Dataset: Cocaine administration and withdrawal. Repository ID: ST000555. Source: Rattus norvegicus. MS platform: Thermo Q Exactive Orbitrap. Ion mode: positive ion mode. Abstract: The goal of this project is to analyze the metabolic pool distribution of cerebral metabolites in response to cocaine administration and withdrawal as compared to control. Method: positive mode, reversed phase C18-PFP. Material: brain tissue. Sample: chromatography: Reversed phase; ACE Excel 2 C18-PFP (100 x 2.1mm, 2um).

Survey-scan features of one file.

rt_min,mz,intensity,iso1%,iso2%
6.00,687.6,9.5e4,-,-
6.00,688.4,8.3e4,-,-
6.00,453.3,5.2e4,-,-
6.00,528.5,5.0e4,38,-
6.00,695.9,4.5e4,-,-
6.00,408.3,4.0e4,-,-
6.00,533.3,3.5e4,-,-
6.00,853.8,3.3e4,-,-
6.00,526.4,3.1e4,-,-
6.00,858.3,3.0e4,-,-
6.00,947.7,2.8e4,-,-
6.00,795.0,2.8e4,-,-
6.00,665.0,2.7e4,-,-
6.00,874.5,2.4e4,-,-
6.00,744.5,2.4e4,-,-
6.01,534.1,4.0e4,-,-
6.01,693.9,3.4e4,-,-
6.01,786.7,2.5e4,-,-
6.01,398.9,2.5e4,-,-
6.02,203.1,8.9e4,-,-
6.02,96.0,7.6e4,-,-
6.02,390.9,5.9e4,-,-
6.02,535.8,4.6e4,-,-
6.02,392.1,4.6e4,-,-
6.02,870.1,4.1e4,-,-
6.02,258.9,3.9e4,-,-
6.02,316.8,3.9e4,-,-
6.02,290.0,3.3e4,-,-
6.02,548.0,3.3e4,-,-
6.02,298.1,3.2e4,-,-
6.02,320.9,3.1e4,-,-
6.02,554.3,3.1e4,-,-
6.02,564.3,3.0e4,-,-
6.02,661.3,3.0e4,-,-
6.02,304.8,3.0e4,-,-
6.02,903.3,3.0e4,-,-
6.02,781.4,2.9e4,-,-
6.02,537.3,2.9e4,-,-
6.02,580.2,2.9e4,-,-
6.02,382.9,2.8e4,-,-
6.02,576.3,2.7e4,-,-
6.02,544.6,2.6e4,-,-
6.02,849.6,2.6e4,-,-
6.02,231.0,2.4e4,-,-
6.03,288.1,9.1e4,-,-
6.03,274.2,8.1e4,-,-
6.03,251.1,6.6e4,-,-
6.03,300.9,6.2e4,-,-
6.03,286.8,5.1e4,-,-
6.03,424.3,4.2e4,-,-
6.03,281.2,4.0e4,-,-
6.03,390.4,3.9e4,-,-
6.03,232.8,3.4e4,-,-
6.03,377.0,3.1e4,-,-
6.03,235.0,3.0e4,-,-
6.03,536.3,2.9e4,-,-
6.03,784.1,2.6e4,-,-
6.03,241.0,2.6e4,-,-
6.03,563.8,2.6e4,-,-
6.03,357.0,2.4e4,-,-
6.04,334.7,9.6e4,19,19
6.04,271.0,6.0e4,-,-
6.04,160.4,5.3e4,-,-
6.04,299.0,4.7e4,-,-
6.04,242.9,4.2e4,-,-
6.04,393.0,4.1e4,-,-
6.04,273.0,4.1e4,-,-
6.04,356.3,3.5e4,-,-
6.04,260.1,3.4e4,-,-
6.04,315.9,3.1e4,-,-
6.04,191.2,3.0e4,-,-
6.04,129.2,2.9e4,-,-
6.04,426.8,2.8e4,-,-
6.04,540.5,2.8e4,-,-
6.04,576.7,2.7e4,-,-
6.04,639.6,2.7e4,-,-
6.04,532.7,2.5e4,-,-
6.04,300.2,1.1e5,-,-
6.04,268.2,7.2e4,-,-
6.04,192.3,6.2e4,-,-
6.04,256.2,5.0e4,-,-
6.04,424.9,4.3e4,-,-
6.04,312.8,4.3e4,-,-
6.04,260.8,3.9e4,-,-
6.04,249.0,3.6e4,-,-
6.04,354.5,3.4e4,-,-
6.04,550.2,3.3e4,52,-
6.04,552.2,2.9e4,-,-
6.04,579.0,2.7e4,-,-
6.04,553.3,2.7e4,-,-
6.04,567.3,2.6e4,-,-
6.04,598.5,2.6e4,-,-
6.04,422.3,2.5e4,-,-
6.04,560.1,2.5e4,-,-
6.04,568.6,2.5e4,-,-
6.04,546.4,2.4e4,-,-
6.04,673.6,2.4e4,-,-
6.05,286.1,2.9e4,-,-
6.05,308.6,2.8e4,-,-
6.05,228.2,2.6e4,-,-
6.05,276.1,2.6e4,-,-
6.06,314.7,8.1e4,-,-
6.06,254.8,6.5e4,-,-
6.06,668.0,5.7e4,-,-
6.06,275.0,5.5e4,-,-
6.06,513.7,3.6e4,-,-
6.06,359.0,3.1e4,-,-
6.06,384.8,2.7e4,-,-
6.06,262.1,2.6e4,-,-
6.08,409.0,7.1e4,-,-
6.08,486.4,3.7e4,-,-
6.09,478.0,2.6e4,-,-
6.09,729.2,2.5e4,-,-
6.09,627.5,2.4e4,-,-
6.10,285.0,2.9e4,-,-
6.10,716.6,2.4e4,-,-
6.11,819.8,4.1e4,-,-
6.12,728.3,4.8e4,-,-
6.12,254.1,2.9e4,-,-
6.12,233.2,2.7e4,-,-
6.12,578.2,2.6e4,-,-
6.12,924.6,2.5e4,-,-
6.12,683.6,2.4e4,-,-
6.12,412.9,9.2e4,-,-
6.12,606.4,5.4e4,-,-
6.12,591.3,4.8e4,-,-
6.12,436.4,4.6e4,-,-
6.12,494.6,4.2e4,-,-
6.12,697.9,4.1e4,54,-
6.12,922.5,4.0e4,-,-
6.12,556.2,3.3e4,-,-
6.12,483.7,2.5e4,-,-
6.12,946.3,2.4e4,-,-
6.13,610.3,9.0e4,-,-
6.13,412.1,8.9e4,-,-
6.13,689.4,8.6e4,-,-
6.13,404.9,6.6e4,-,-
6.13,402.9,6.3e4,-,-
6.13,414.1,5.9e4,-,-
6.13,642.2,5.7e4,49,-
6.13,376.2,4.7e4,-,-
6.13,435.5,4.5e4,-,-
6.13,404.1,4.2e4,-,-
6.13,685.7,3.9e4,-,-
6.13,520.2,3.9e4,-,-
6.13,615.3,3.7e4,-,-
6.13,436.8,3.5e4,-,-
6.13,592.3,3.2e4,-,-
6.13,881.7,3.1e4,61,-
6.13,388.1,2.9e4,-,-
6.13,510.4,2.7e4,-,-
6.13,679.9,2.7e4,-,-
6.13,865.2,2.6e4,-,-
6.13,702.5,2.5e4,-,-
6.13,715.5,2.5e4,-,-
6.13,432.3,2.5e4,-,-
6.13,407.3,2.4e4,-,-
6.13,794.4,2.4e4,80,-
6.13,571.7,2.4e4,-,-
6.13,877.6,2.4e4,-,-
6.14,896.5,1.2e5,59,-
6.14,282.1,9.0e4,-,-
6.14,393.2,8.4e4,-,-
6.14,662.5,8.1e4,61,-
6.14,402.5,7.8e4,-,-
6.14,658.2,7.7e4,47,-
6.14,640.1,7.5e4,45,-
6.14,870.5,7.0e4,57,-
6.14,654.4,6.7e4,61,-
6.14,660.4,6.2e4,47,-
6.14,664.3,6.1e4,-,-
6.14,613.5,4.6e4,-,-
6.14,489.3,4.6e4,45,-
6.14,695.4,4.4e4,57,-
6.14,872.5,4.3e4,-,-
6.14,693.2,4.3e4,-,-
6.14,612.3,4.2e4,-,-
6.14,694.3,4.2e4,-,-
6.14,401.3,3.7e4,-,-
6.14,686.4,3.7e4,-,-
6.14,521.4,3.1e4,-,-
6.14,682.4,3.1e4,-,-
6.14,519.2,2.9e4,-,-
6.14,416.0,2.8e4,-,-
6.14,437.5,2.7e4,-,-
6.14,512.3,2.6e4,-,-
6.14,904.5,2.6e4,-,-
6.14,505.5,2.6e4,-,-
6.14,568.5,2.5e4,-,-
6.14,645.2,2.4e4,62,-
6.15,668.2,1.0e5,55,-
6.15,607.6,8.7e4,-,-
6.15,370.4,6.0e4,-,-
6.15,415.0,5.4e4,-,-
6.15,656.3,5.2e4,-,-
6.15,433.9,3.6e4,-,-
6.15,255.0,3.4e4,-,-
6.15,433.1,3.3e4,-,-
6.15,488.1,3.2e4,-,-
6.15,595.4,3.1e4,-,-
6.15,713.5,3.1e4,-,-
6.15,714.4,3.0e4,-,-
6.15,299.2,2.9e4,-,-
6.15,651.5,2.8e4,-,-
6.15,400.2,2.7e4,-,-
6.15,532.2,6.5e4,55,-
6.15,920.4,4.6e4,75,-
6.15,756.5,2.9e4,-,-
6.15,876.6,2.9e4,-,-
6.15,406.9,2.6e4,-,-
6.17,639.4,3.0e4,-,-
6.17,402.0,3.0e4,-,-
6.18,419.2,3.5e4,-,-
6.18,423.2,3.4e4,-,-
6.18,605.4,3.3e4,-,-
6.19,234.0,6.4e4,-,-
6.19,313.0,4.1e4,-,-
6.19,298.9,2.6e4,-,-
6.19,354.3,2.5e4,-,-
6.20,314.1,6.7e4,-,-
6.20,635.6,2.5e4,-,-
6.21,218.1,4.3e4,-,-
6.21,281.3,4.3e4,-,-
6.21,614.1,3.4e4,-,-
6.21,301.8,3.3e4,-,-
6.21,300.0,5.3e4,-,-
6.21,368.8,4.1e4,-,-
6.21,232.1,3.0e4,-,-
6.21,272.1,2.4e4,-,-
6.22,636.3,5.2e4,-,-
6.22,699.8,3.3e4,-,-
6.22,700.7,3.1e4,-,-
6.22,322.8,3.0e4,-,-
6.22,219.0,3.0e4,-,-
6.22,587.5,2.5e4,-,-
6.22,367.3,2.4e4,-,-
6.23,282.1,8.1e4,-,-
6.23,484.1,4.4e4,-,-
6.23,640.2,4.2e4,-,-
6.23,602.4,3.5e4,-,-
6.23,311.0,3.0e4,-,-
6.23,243.0,3.0e4,-,-
6.23,303.0,2.5e4,-,-
6.24,637.3,4.1e4,-,-
6.24,237.1,3.5e4,-,-
6.24,538.2,2.4e4,-,-
6.24,155.1,1.2e5,-,-
6.24,700.3,8.4e4,46,23
6.24,250.2,4.0e4,-,-
6.24,266.0,3.7e4,-,-
6.24,287.1,3.4e4,-,-
6.24,252.1,2.8e4,-,-
6.24,335.0,2.5e4,-,-
6.25,141.2,8.5e4,-,-
6.25,300.7,8.3e4,-,-
6.25,279.0,4.8e4,-,-
6.25,297.0,3.9e4,-,-
6.25,269.9,3.2e4,-,-
6.25,253.0,3.0e4,-,-
6.25,267.0,2.9e4,-,-
6.25,319.8,2.5e4,-,-
6.25,311.9,2.5e4,-,-
6.26,320.6,3.3e4,-,-
6.26,640.9,2.8e4,-,-
6.26,291.0,2.7e4,-,-
6.26,391.1,2.6e4,-,-
6.26,318.8,3.6e4,-,-
6.27,212.1,8.8e4,-,-
6.27,105.1,6.3e4,-,-
6.27,328.8,5.5e4,-,-
6.27,286.9,3.4e4,-,-
6.27,260.9,3.0e4,-,-
6.27,321.9,2.5e4,-,-
6.28,172.2,8.6e4,-,-
6.28,200.1,7.0e4,-,-
6.28,174.2,6.8e4,-,-
6.28,202.0,5.0e4,-,-
6.28,303.9,4.1e4,-,-
6.28,277.0,3.9e4,-,-
6.28,247.1,3.0e4,-,-
6.28,325.9,2.8e4,-,-
6.28,227.1,2.8e4,-,-
6.28,306.1,2.8e4,-,-
6.28,292.1,2.8e4,-,-
6.28,399.7,2.6e4,-,-
6.28,307.0,2.4e4,-,-
6.29,167.0,1.0e5,-,-
6.29,220.1,4.3e4,-,-
6.29,297.9,3.5e4,-,-
6.29,280.0,3.4e4,-,-
6.29,448.8,2.5e4,-,-
6.29,224.0,5.1e4,-,-
6.29,98.0,5.0e4,-,-
6.29,307.8,3.1e4,-,-
6.29,221.1,2.9e4,-,-
6.29,246.0,2.9e4,-,-
6.29,317.9,2.4e4,-,-
6.30,128.2,2.9e4,-,-
6.30,154.3,2.4e4,-,-
6.31,295.8,6.5e4,-,-
6.31,223.1,5.3e4,-,-
6.31,300.0,4.7e4,-,-
6.31,293.9,3.2e4,-,-
6.31,293.0,2.8e4,-,-
6.31,294.9,8.3e4,-,-
6.31,204.1,4.1e4,-,-
6.31,281.0,3.8e4,-,-
6.31,311.6,2.6e4,-,-
6.31,309.8,2.5e4,-,-
6.31,261.9,2.4e4,-,-
6.33,193.3,5.3e4,-,-
6.33,308.9,3.0e4,-,-
6.34,259.8,2.7e4,-,-
6.36,216.2,3.4e4,-,-
6.37,211.9,4.6e4,-,-
6.38,95.4,6.3e4,-,-
6.41,225.0,3.2e4,-,-
6.43,210.9,5.9e4,-,-
6.52,212.0,2.7e4,-,-
6.68,95.4,2.7e4,-,-
